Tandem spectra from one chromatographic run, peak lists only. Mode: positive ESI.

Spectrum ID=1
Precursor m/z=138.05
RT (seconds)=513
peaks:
[68.898, 8],[93.934, 4],[95.950, 100],[110.032, 46],
[110.842, 14],[119.921, 48],[121.056, 16]

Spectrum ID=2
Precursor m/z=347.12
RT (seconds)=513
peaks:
[285.168, 5],[301.155, 7],[302.161, 5],[303.117, 9],
[310.143, 5],[328.215, 14],[329.059, 100],[330.082, 7]

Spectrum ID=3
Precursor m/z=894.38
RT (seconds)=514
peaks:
[484.024, 5],[563.142, 9],[580.263, 8],[581.105, 32],
[588.332, 5],[598.162, 62],[599.262, 22],[616.169, 100],
[717.219, 6],[858.088, 5],[876.171, 15]

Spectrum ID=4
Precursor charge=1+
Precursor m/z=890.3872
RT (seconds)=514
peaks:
[452.242, 19],[470.140, 9],[520.012, 14],[532.165, 10],
[559.125, 13],[577.065, 15],[594.219, 34],[595.203, 66],
[612.304, 100],[846.154, 11],[854.089, 11],[862.760, 9],
[872.166, 94],[872.812, 11]

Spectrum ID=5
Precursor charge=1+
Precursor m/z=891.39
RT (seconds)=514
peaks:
[474.463, 14],[480.026, 12],[531.098, 18],[532.105, 15],
[550.211, 14],[577.154, 14],[594.327, 17],[595.182, 40],
[596.286, 14],[612.244, 100],[613.245, 40],[855.414, 20],
[872.222, 20],[873.221, 60]

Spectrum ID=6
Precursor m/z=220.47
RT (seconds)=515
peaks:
[149.942, 7],[161.005, 7],[162.122, 30],[163.062, 10],
[174.074, 21],[174.979, 16],[175.948, 11],[176.988, 7],
[178.015, 14],[192.120, 19],[193.053, 17],[202.032, 100],
[203.004, 69],[204.023, 15]

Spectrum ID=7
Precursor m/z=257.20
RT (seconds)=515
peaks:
[114.023, 4],[144.091, 5],[156.069, 100],[198.067, 80],
[212.946, 5],[239.083, 52],[240.057, 5]

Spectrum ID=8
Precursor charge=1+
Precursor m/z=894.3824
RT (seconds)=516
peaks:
[563.298, 7],[570.956, 6],[580.121, 5],[581.014, 20],
[582.172, 5],[598.118, 59],[599.143, 36],[616.159, 100],
[617.183, 22],[876.260, 8],[877.321, 16]

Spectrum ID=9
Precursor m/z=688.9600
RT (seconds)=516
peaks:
[607.869, 5],[609.894, 6],[617.025, 5],[626.288, 13],
[634.948, 4],[643.048, 18],[644.326, 20],[645.176, 18],
[652.116, 12],[653.152, 21],[670.207, 69],[671.147, 100],
[672.110, 7],[679.666, 4]

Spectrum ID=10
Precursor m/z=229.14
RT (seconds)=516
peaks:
[129.004, 7],[169.043, 5],[183.006, 17],[185.061, 7],
[193.106, 8],[201.095, 15],[211.042, 100],[211.961, 9]

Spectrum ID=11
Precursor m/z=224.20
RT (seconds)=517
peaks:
[128.052, 100],[130.052, 95],[206.008, 23]

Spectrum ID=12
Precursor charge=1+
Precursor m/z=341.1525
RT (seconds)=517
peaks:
[99.938, 39],[270.133, 5],[282.140, 5],[295.096, 13],
[296.045, 100],[297.075, 8],[305.158, 7],[309.196, 6],
[322.168, 12],[323.101, 79],[324.136, 14],[331.977, 6]

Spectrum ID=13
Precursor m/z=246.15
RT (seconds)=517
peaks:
[215.081, 100],[227.986, 10]

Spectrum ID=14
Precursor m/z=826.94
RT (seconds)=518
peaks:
[611.169, 8],[623.198, 16],[657.775, 7],[658.921, 6],
[737.347, 6],[764.153, 7],[765.304, 12],[781.692, 10],
[782.387, 18],[783.223, 10],[790.254, 20],[791.144, 19],
[808.154, 100],[809.241, 69]

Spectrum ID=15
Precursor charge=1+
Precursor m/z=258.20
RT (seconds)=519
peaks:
[83.956, 11],[113.948, 5],[144.078, 6],[156.078, 100],
[156.988, 14],[198.086, 83],[199.128, 13],[239.091, 33],
[240.132, 13]

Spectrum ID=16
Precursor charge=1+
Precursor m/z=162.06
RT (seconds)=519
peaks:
[71.912, 100],[118.908, 11],[119.890, 25]

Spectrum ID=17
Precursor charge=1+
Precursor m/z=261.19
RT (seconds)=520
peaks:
[156.072, 100],[157.014, 74],[215.087, 4],[218.096, 32],
[219.043, 36],[242.141, 5],[243.127, 29],[244.045, 6]

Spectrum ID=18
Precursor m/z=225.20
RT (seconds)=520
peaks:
[128.022, 93],[129.068, 28],[130.023, 100],[131.054, 26],
[207.098, 32]

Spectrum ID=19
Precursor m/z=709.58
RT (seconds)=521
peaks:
[510.220, 6],[531.224, 8],[647.381, 9],[656.199, 6],
[663.105, 8],[665.029, 13],[665.894, 12],[672.757, 9],
[674.155, 8],[681.354, 7],[690.643, 14],[691.266, 100],
[692.178, 41],[693.122, 11]

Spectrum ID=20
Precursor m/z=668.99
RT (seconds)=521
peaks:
[596.396, 7],[605.140, 7],[606.312, 15],[607.199, 11],
[624.344, 15],[625.363, 18],[632.195, 8],[633.069, 28],
[636.727, 8],[637.808, 6],[650.159, 100],[651.174, 80],
[651.870, 7],[659.744, 9]

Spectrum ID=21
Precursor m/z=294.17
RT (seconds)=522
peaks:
[97.964, 4],[117.004, 7],[118.961, 17],[160.913, 6],
[208.167, 5],[234.126, 10],[248.111, 12],[250.219, 54],
[252.092, 81],[258.170, 5],[262.040, 7],[275.191, 16],
[276.116, 100],[277.112, 6]

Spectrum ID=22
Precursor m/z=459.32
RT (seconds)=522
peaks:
[359.165, 5],[380.313, 5],[397.173, 6],[398.268, 7],
[413.121, 12],[414.296, 12],[415.115, 18],[416.233, 9],
[423.016, 20],[427.140, 6],[440.340, 16],[441.054, 100],
[442.105, 67],[450.185, 5]

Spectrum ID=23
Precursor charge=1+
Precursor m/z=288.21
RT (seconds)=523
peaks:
[114.913, 18],[128.080, 5],[155.989, 100],[157.006, 42],
[242.098, 5],[243.189, 4],[244.192, 6],[260.210, 4],
[269.265, 6],[270.096, 44],[270.998, 11]

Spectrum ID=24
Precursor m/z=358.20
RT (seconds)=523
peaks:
[296.231, 6],[297.049, 5],[298.182, 6],[312.202, 15],
[313.131, 8],[314.173, 22],[315.228, 5],[322.162, 17],
[323.080, 4],[326.138, 7],[330.091, 5],[340.064, 100],
[341.095, 36]

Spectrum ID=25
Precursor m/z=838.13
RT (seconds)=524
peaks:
[545.288, 8],[591.500, 11],[695.421, 8],[775.568, 14],
[792.890, 13],[793.498, 10],[794.248, 15],[797.894, 12],
[802.494, 17],[819.161, 69],[820.209, 100],[821.219, 10],
[821.744, 10],[829.193, 16]

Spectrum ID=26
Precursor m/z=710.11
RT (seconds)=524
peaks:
[609.110, 6],[638.173, 7],[647.117, 16],[648.170, 13],
[665.255, 9],[666.212, 22],[672.975, 6],[674.285, 19],
[687.701, 18],[691.338, 71],[692.200, 100],[693.036, 20],
[700.784, 6],[701.626, 5]

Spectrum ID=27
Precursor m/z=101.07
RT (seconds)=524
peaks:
[57.081, 5],[59.908, 100],[73.027, 7],[82.936, 11]

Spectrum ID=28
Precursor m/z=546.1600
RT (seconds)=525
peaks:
[400.195, 23],[418.276, 100],[484.247, 7],[500.246, 4],
[501.294, 6],[502.250, 6],[509.101, 5],[510.251, 7],
[511.092, 5],[527.165, 24],[528.125, 60],[529.091, 11],
[536.561, 5],[537.197, 6]

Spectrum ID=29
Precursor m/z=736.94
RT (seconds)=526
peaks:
[553.779, 7],[673.443, 10],[674.226, 11],[691.128, 10],
[692.146, 23],[693.407, 24],[700.098, 16],[701.002, 22],
[701.711, 8],[708.281, 7],[714.469, 8],[718.091, 100],
[719.150, 89],[720.254, 9]

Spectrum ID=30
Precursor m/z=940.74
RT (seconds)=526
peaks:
[372.287, 16],[509.392, 13],[801.338, 11],[863.367, 13],
[886.367, 15],[888.192, 14],[891.893, 24],[896.277, 59],
[899.446, 14],[903.937, 14],[921.218, 23],[921.920, 24],
[922.438, 100],[926.175, 13]

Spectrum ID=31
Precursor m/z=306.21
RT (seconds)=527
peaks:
[99.990, 14],[147.068, 7],[189.093, 45],[207.008, 8],
[232.127, 13],[244.222, 7],[246.194, 21],[248.171, 7],
[260.171, 12],[262.228, 17],[270.156, 13],[287.172, 11],
[288.143, 100],[289.144, 25]

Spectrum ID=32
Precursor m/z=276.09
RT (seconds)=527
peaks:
[174.119, 8],[176.216, 9],[201.994, 8],[216.034, 7],
[218.125, 6],[230.123, 26],[231.060, 10],[232.100, 21],
[240.090, 6],[246.122, 6],[248.129, 7],[257.107, 15],
[258.151, 100],[259.039, 12]

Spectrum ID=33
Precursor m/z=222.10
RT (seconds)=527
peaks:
[87.955, 7],[115.947, 7],[129.953, 11],[148.092, 41],
[152.019, 6],[161.986, 4],[163.089, 6],[176.044, 10],
[177.133, 5],[178.046, 9],[180.115, 8],[203.110, 42],
[204.085, 100],[205.015, 14]

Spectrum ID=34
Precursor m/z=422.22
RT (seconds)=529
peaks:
[192.050, 13],[340.177, 6],[358.252, 6],[360.149, 5],
[368.167, 25],[376.195, 24],[378.124, 13],[386.152, 43],
[403.171, 5],[404.206, 100],[405.143, 21]

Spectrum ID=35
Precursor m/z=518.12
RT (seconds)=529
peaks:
[290.107, 4],[390.345, 7],[456.142, 5],[472.147, 6],
[473.226, 10],[474.159, 15],[482.142, 14],[483.020, 8],
[486.121, 7],[488.062, 6],[499.226, 31],[500.152, 100],
[501.106, 17],[509.308, 6]

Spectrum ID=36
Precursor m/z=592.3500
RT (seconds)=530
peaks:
[234.131, 14],[276.169, 8],[304.171, 11],[374.284, 11],
[404.345, 7],[530.242, 8],[532.333, 38],[533.115, 8],
[548.332, 12],[549.240, 5],[556.022, 13],[574.123, 100],
[575.360, 31],[583.100, 5]

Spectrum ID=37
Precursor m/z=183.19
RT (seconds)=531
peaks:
[73.926, 11],[100.981, 100],[122.984, 5],[140.953, 5],
[141.816, 13],[165.001, 44]

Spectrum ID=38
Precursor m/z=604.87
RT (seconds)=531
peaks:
[542.270, 7],[543.218, 8],[545.352, 5],[557.991, 7],
[559.194, 5],[560.183, 18],[561.282, 15],[568.153, 13],
[569.188, 16],[572.175, 5],[574.247, 7],[586.248, 62],
[587.177, 100],[588.190, 7]

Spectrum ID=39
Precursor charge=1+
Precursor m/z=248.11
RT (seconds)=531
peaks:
[229.102, 100],[230.013, 88]

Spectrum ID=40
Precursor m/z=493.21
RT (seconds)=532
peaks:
[229.104, 25],[247.056, 100],[433.242, 5],[448.294, 4],
[449.144, 11],[457.053, 9],[474.220, 4],[475.067, 62],
[476.156, 12]

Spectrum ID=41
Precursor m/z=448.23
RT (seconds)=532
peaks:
[211.055, 10],[220.116, 28],[384.181, 9],[388.177, 7],
[389.187, 7],[402.269, 9],[403.262, 13],[404.208, 15],
[405.372, 6],[412.219, 24],[413.193, 11],[429.264, 18],
[430.237, 100],[431.192, 31]

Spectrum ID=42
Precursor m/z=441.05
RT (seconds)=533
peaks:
[378.201, 8],[379.225, 6],[381.101, 7],[394.303, 12],
[395.117, 10],[396.192, 21],[397.237, 12],[404.096, 10],
[404.968, 21],[408.196, 6],[409.057, 11],[422.212, 100],
[423.132, 83],[424.029, 12]

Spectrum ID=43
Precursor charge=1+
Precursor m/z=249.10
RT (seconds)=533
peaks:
[230.126, 7],[231.026, 100]

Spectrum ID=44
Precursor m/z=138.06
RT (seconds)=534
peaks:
[68.908, 9],[80.076, 6],[82.101, 11],[95.026, 16],
[95.859, 100],[109.976, 56],[110.977, 19],[119.995, 62],
[120.955, 30],[122.112, 9]

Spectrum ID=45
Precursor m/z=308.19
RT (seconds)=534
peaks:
[208.007, 4],[234.232, 5],[246.126, 7],[248.094, 5],
[261.154, 4],[262.151, 16],[263.144, 4],[264.129, 10],
[276.173, 6],[289.155, 20],[290.122, 100],[291.096, 16]

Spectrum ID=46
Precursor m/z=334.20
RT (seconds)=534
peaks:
[272.189, 4],[274.201, 5],[288.153, 6],[290.180, 14],
[298.174, 6],[316.170, 100],[317.013, 15]

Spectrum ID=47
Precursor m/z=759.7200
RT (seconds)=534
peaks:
[653.558, 6],[679.091, 10],[697.160, 10],[714.165, 7],
[715.148, 15],[716.289, 13],[723.109, 22],[724.269, 9],
[727.679, 8],[737.396, 9],[738.251, 8],[741.084, 100],
[742.212, 72],[749.654, 10]

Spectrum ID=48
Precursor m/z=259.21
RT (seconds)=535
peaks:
[113.958, 8],[124.971, 12],[128.070, 100],[182.197, 12],
[199.186, 7],[200.100, 38],[213.150, 8],[215.247, 6],
[216.013, 10],[217.118, 7],[231.105, 7],[232.064, 6],
[241.015, 61],[242.137, 49]

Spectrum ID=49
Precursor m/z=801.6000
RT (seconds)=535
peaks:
[623.166, 7],[729.280, 5],[739.297, 8],[749.368, 10],
[751.268, 5],[757.277, 38],[761.268, 8],[762.177, 6],
[765.073, 27],[769.325, 8],[774.155, 19],[783.061, 100],
[784.016, 35],[786.398, 6]

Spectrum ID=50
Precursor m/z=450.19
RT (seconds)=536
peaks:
[276.189, 6],[347.160, 5],[388.360, 8],[390.079, 9],
[404.196, 14],[405.331, 9],[406.217, 17],[413.179, 7],
[414.226, 15],[415.078, 7],[418.121, 8],[431.251, 32],
[432.208, 100],[433.084, 31]

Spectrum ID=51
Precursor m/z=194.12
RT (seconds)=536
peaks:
[134.988, 4],[148.036, 28],[151.147, 6],[152.885, 8],
[166.176, 10],[176.000, 100],[177.106, 6]

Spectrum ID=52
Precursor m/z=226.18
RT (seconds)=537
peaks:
[80.991, 8],[94.933, 7],[123.997, 6],[138.066, 9],
[142.050, 6],[151.918, 5],[155.996, 15],[166.098, 5],
[180.082, 31],[180.895, 5],[191.011, 5],[198.184, 14],
[208.100, 100],[209.084, 14]

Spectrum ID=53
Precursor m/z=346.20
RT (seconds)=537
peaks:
[248.314, 6],[274.135, 7],[282.175, 8],[284.147, 17],
[286.183, 10],[287.117, 6],[300.136, 23],[301.167, 9],
[302.109, 20],[310.162, 14],[311.168, 6],[318.301, 6],
[328.177, 100],[329.099, 31]

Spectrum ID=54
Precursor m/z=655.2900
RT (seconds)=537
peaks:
[595.286, 16],[609.152, 4],[610.238, 5],[611.102, 10],
[618.248, 4],[619.259, 13],[620.295, 5],[623.171, 4],
[632.170, 4],[636.101, 11],[637.185, 100],[638.214, 23],
[645.980, 4],[647.014, 5]

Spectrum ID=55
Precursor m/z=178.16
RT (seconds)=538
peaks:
[83.973, 100],[87.894, 5],[104.942, 80],[118.979, 13],
[135.933, 5],[149.078, 5],[150.118, 6],[159.910, 16],
[161.005, 40]

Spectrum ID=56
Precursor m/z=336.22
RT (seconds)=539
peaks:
[246.235, 5],[272.167, 8],[274.238, 4],[289.125, 4],
[290.127, 17],[292.141, 9],[300.196, 21],[318.180, 100],
[319.099, 12]

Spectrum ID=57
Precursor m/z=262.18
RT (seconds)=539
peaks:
[146.069, 6],[168.173, 5],[174.058, 7],[193.051, 6],
[206.083, 8],[216.087, 26],[217.088, 5],[220.071, 14],
[234.128, 4],[244.143, 100],[245.032, 9]

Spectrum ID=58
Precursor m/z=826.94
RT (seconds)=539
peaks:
[433.105, 7],[627.692, 7],[680.484, 11],[764.208, 16],
[765.377, 7],[773.037, 11],[782.334, 28],[783.329, 24],
[785.984, 11],[790.210, 13],[791.202, 19],[799.475, 10],
[808.225, 100],[809.145, 96]

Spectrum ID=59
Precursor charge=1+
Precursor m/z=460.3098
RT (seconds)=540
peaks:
[327.293, 4],[414.136, 5],[415.131, 100],[416.207, 5],
[424.033, 6],[425.054, 5],[441.204, 5],[442.226, 35],
[443.145, 13]

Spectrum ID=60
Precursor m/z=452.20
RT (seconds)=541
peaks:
[382.228, 7],[390.229, 6],[392.262, 6],[398.227, 100],
[399.039, 4],[406.218, 6],[407.217, 7],[408.294, 10],
[416.260, 17],[417.102, 4],[433.167, 19],[434.159, 71],
[435.191, 20]

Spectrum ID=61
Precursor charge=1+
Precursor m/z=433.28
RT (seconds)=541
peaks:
[374.828, 10],[387.133, 5],[388.249, 5],[389.184, 8],
[390.145, 7],[397.179, 5],[415.213, 96],[416.148, 100]

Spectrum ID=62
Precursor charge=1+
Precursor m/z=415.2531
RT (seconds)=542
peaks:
[133.076, 16],[177.032, 12],[236.095, 9],[265.040, 6],
[327.130, 13],[353.054, 7],[369.115, 10],[370.274, 7],
[371.232, 23],[372.226, 8],[379.044, 12],[386.410, 7],
[397.191, 86],[398.160, 100]

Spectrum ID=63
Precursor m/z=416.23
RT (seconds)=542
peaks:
[163.071, 4],[236.085, 14],[354.091, 4],[370.123, 6],
[371.148, 6],[372.234, 12],[380.151, 9],[380.972, 5],
[386.400, 5],[398.214, 100],[399.139, 22]

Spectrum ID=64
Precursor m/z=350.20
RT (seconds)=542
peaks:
[220.126, 7],[288.121, 9],[290.309, 7],[304.080, 11],
[306.142, 16],[314.129, 10],[318.083, 4],[331.192, 6],
[332.167, 100],[333.071, 24]

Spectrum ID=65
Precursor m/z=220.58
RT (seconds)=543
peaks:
[160.141, 20],[163.084, 7],[165.083, 8],[174.055, 12],
[175.136, 17],[176.134, 11],[177.073, 11],[178.071, 16],
[179.015, 9],[192.023, 6],[193.154, 10],[202.044, 68],
[203.099, 100],[205.063, 8]

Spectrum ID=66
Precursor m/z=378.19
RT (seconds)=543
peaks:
[316.198, 4],[332.141, 10],[334.162, 13],[342.096, 5],
[359.254, 12],[360.164, 100],[361.140, 24]

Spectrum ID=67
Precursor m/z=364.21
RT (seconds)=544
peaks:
[206.075, 4],[229.223, 6],[302.113, 10],[304.230, 10],
[306.254, 11],[318.196, 13],[319.093, 7],[320.156, 15],
[321.112, 7],[328.045, 9],[336.104, 6],[345.240, 13],
[346.131, 100],[347.137, 32]

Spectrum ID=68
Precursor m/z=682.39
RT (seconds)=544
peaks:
[620.205, 11],[621.141, 6],[636.410, 7],[638.195, 26],
[639.342, 13],[646.129, 10],[646.958, 9],[652.613, 6],
[663.601, 6],[664.146, 100],[664.870, 21],[665.422, 15],
[666.208, 7],[673.202, 13]

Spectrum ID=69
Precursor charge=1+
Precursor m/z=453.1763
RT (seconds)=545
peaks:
[321.096, 10],[338.067, 49],[390.153, 13],[407.125, 19],
[408.198, 43],[417.122, 9],[418.170, 13],[425.211, 33],
[434.253, 10],[435.176, 100],[436.131, 21]

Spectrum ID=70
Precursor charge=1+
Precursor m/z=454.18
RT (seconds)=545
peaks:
[321.160, 10],[338.093, 52],[339.123, 24],[390.122, 11],
[407.137, 22],[408.119, 44],[409.187, 19],[417.085, 9],
[418.078, 18],[425.141, 36],[426.199, 16],[435.119, 100],
[436.131, 80],[437.069, 15]

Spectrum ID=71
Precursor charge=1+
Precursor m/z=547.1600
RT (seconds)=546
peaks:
[400.234, 17],[401.292, 4],[418.176, 100],[419.232, 33],
[528.175, 10],[529.146, 12]

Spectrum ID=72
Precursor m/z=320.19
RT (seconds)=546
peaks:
[241.959, 5],[258.068, 6],[260.135, 16],[262.028, 4],
[274.143, 19],[275.020, 5],[276.131, 11],[284.178, 7],
[292.180, 7],[302.098, 100],[303.117, 12]

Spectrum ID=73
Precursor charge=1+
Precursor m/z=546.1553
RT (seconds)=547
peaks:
[400.186, 16],[418.209, 100],[527.251, 8],[528.209, 15],
[529.166, 5]

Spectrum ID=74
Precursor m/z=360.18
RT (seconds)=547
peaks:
[298.236, 7],[314.126, 7],[316.223, 11],[324.158, 10],
[342.132, 100],[343.096, 15]

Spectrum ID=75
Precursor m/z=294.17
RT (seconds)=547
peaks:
[118.928, 6],[156.036, 21],[160.982, 21],[174.145, 100],
[236.174, 6],[247.104, 4],[248.086, 18],[250.089, 14],
[258.267, 5],[259.104, 6],[275.155, 11],[276.085, 96],
[276.961, 11],[284.813, 5]

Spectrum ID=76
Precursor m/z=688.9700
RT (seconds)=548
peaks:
[600.293, 6],[626.202, 19],[627.098, 6],[635.466, 12],
[644.118, 26],[645.120, 16],[652.152, 29],[653.153, 24],
[656.988, 8],[670.184, 100],[671.114, 90],[672.107, 11],
[679.272, 14],[680.830, 7]

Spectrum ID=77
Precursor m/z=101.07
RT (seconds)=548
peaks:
[55.925, 5],[58.953, 66],[59.905, 100],[72.913, 8],
[82.939, 21]

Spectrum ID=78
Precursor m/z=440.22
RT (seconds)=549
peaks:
[220.190, 22],[262.069, 11],[276.170, 21],[334.297, 36],
[335.179, 10],[378.229, 9],[394.048, 10],[396.204, 17],
[404.243, 20],[410.219, 52],[411.239, 11],[421.195, 19],
[422.157, 100],[423.054, 42]

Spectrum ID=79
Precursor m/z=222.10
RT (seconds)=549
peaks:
[87.885, 13],[102.140, 4],[116.157, 7],[130.024, 18],
[147.990, 50],[161.927, 6],[176.034, 10],[176.960, 4],
[178.056, 7],[180.006, 10],[194.095, 7],[202.980, 13],
[204.018, 100],[205.136, 11]

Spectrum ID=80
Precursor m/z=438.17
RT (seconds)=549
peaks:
[194.044, 6],[317.224, 7],[374.159, 6],[378.134, 7],
[391.377, 6],[392.213, 13],[393.100, 7],[394.187, 17],
[402.142, 15],[406.173, 6],[419.179, 28],[420.192, 100],
[421.162, 26],[428.988, 7]

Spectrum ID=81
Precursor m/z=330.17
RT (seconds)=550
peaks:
[270.155, 16],[284.160, 7],[294.128, 6],[312.083, 100],
[313.089, 10]

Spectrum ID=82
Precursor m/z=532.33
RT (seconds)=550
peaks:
[369.741, 5],[370.245, 100],[371.298, 28],[400.329, 28],
[430.269, 39],[431.309, 13],[470.209, 6],[488.280, 13],
[489.212, 6],[496.228, 18],[497.027, 10],[514.107, 83],
[515.117, 50],[523.476, 7]

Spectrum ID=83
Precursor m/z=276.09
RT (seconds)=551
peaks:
[202.185, 7],[216.211, 11],[218.140, 7],[227.215, 7],
[229.194, 6],[230.077, 18],[232.168, 15],[234.259, 7],
[240.186, 7],[244.045, 19],[248.313, 9],[257.163, 9],
[258.104, 100],[258.972, 18]

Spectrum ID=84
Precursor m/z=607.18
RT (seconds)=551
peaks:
[527.217, 5],[543.066, 6],[544.287, 10],[545.218, 14],
[546.302, 7],[562.091, 22],[563.285, 20],[570.280, 6],
[571.016, 11],[572.150, 5],[588.146, 67],[589.169, 100],
[590.149, 29],[597.499, 7]

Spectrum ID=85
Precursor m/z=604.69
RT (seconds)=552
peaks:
[516.244, 6],[542.239, 14],[558.030, 12],[559.231, 6],
[560.168, 21],[561.240, 15],[568.133, 9],[569.263, 24],
[572.013, 9],[585.715, 10],[586.231, 100],[587.091, 97],
[588.432, 6],[596.118, 8]

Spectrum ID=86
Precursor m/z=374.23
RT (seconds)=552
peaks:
[286.280, 7],[296.239, 8],[312.174, 14],[316.126, 7],
[328.129, 14],[329.097, 7],[330.167, 44],[331.196, 13],
[338.096, 13],[339.117, 14],[346.272, 6],[355.132, 15],
[356.189, 100],[357.083, 40]

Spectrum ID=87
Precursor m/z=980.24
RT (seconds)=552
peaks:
[614.531, 31],[631.412, 28],[699.159, 44],[714.353, 34],
[753.802, 31],[817.160, 22],[932.567, 20],[934.379, 28],
[935.438, 50],[936.471, 19],[943.537, 28],[944.162, 32],
[961.369, 100],[962.188, 74]

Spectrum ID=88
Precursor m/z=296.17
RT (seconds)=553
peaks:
[193.050, 5],[233.994, 5],[236.096, 10],[250.122, 12],
[251.061, 6],[252.159, 15],[254.184, 8],[260.160, 6],
[261.241, 5],[264.017, 6],[277.125, 13],[278.153, 100],
[279.105, 54],[286.806, 6]

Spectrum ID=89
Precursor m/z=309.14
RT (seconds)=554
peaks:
[119.932, 10],[180.018, 100],[263.126, 5],[290.207, 16],
[291.084, 26],[292.118, 9]

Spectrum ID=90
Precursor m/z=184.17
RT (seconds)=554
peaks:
[81.020, 20],[82.890, 9],[94.921, 14],[123.950, 37],
[125.088, 6],[137.089, 68],[138.020, 5],[142.068, 26],
[142.875, 7],[152.123, 5],[154.959, 36],[156.035, 10],
[166.025, 100],[167.017, 12]

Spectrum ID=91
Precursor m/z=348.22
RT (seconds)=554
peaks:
[270.248, 14],[286.190, 6],[288.206, 23],[298.174, 14],
[302.170, 16],[303.155, 7],[304.182, 15],[305.231, 9],
[312.155, 17],[316.186, 43],[320.241, 7],[329.223, 11],
[330.087, 100],[331.148, 33]

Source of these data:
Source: Spheciospongia vesparium
Acquired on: 7T LTQ FT Ultra, Thermo Fisher Scientific
Method: reverse phase LC, positive ESI, FT-ICR
Material: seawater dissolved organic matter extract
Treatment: exhalent seawater
Setting: near-shore hard bottom reef
Title: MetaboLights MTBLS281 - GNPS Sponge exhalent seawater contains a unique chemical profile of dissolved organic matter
